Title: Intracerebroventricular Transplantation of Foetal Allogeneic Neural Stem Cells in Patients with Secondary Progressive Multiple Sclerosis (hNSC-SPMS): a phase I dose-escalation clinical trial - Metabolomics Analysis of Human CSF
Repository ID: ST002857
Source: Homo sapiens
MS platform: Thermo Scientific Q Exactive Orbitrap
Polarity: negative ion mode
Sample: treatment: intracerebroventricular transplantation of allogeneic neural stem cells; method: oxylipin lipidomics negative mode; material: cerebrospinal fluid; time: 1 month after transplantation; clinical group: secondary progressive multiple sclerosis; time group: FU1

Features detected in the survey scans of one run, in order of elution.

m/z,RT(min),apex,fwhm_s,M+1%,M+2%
441.0325,5.02,2.2e5,2,30,18
499.0719,5.02,2.2e5,2,38,57
228.9657,5.02,1.5e5,3,-,-
271.0131,5.02,8.3e4,3,-,-
553.1271,5.02,7.7e4,2,45,28
375.0249,5.02,7.0e4,8,24,-
302.0048,5.02,6.5e4,3,-,-
463.2338,5.02,6.3e4,24,33,-
377.0386,5.02,5.6e4,3,-,-
303.0023,5.02,5.0e4,3,-,-
347.0112,5.02,5.0e4,3,-,-
229.9650,5.02,2.1e4,2,-,-
389.0579,5.02,2.1e4,3,-,-
544.3854,5.02,1.1e5,3,37,-
408.1908,5.02,2.7e4,6,-,-
255.2328,5.03,1.6e5,5,18,-
347.2439,5.03,1.4e5,3,20,-
299.2016,5.03,7.4e4,2,-,-
227.2012,5.03,6.3e4,3,-,-
446.1610,5.03,2.5e4,3,-,-
566.3463,5.04,2.7e5,3,29,6
226.0063,5.04,2.0e5,5,8,7
227.0039,5.04,1.4e5,6,-,-
283.2643,5.04,9.3e4,4,15,-
431.0325,5.04,7.9e4,5,34,23
451.0589,5.04,4.2e4,3,-,-
337.2151,5.04,3.9e4,3,-,-
452.2782,5.04,2.7e4,2,-,-
634.3336,5.04,2.6e4,3,-,-
351.2517,5.04,2.2e4,6,-,-
675.1292,5.04,2.1e4,2,-,-
506.3242,5.04,1.9e4,2,-,-
647.1096,5.04,2.3e5,3,55,70
653.4061,5.04,7.3e4,2,45,-
307.0471,5.04,6.1e4,3,-,-
208.9756,5.04,3.1e4,6,-,-
674.1279,5.04,2.6e4,2,-,-
659.0814,5.04,2.0e4,2,-,-
384.9354,5.04,1.9e4,11,-,-
611.1326,5.04,1.9e4,2,-,-
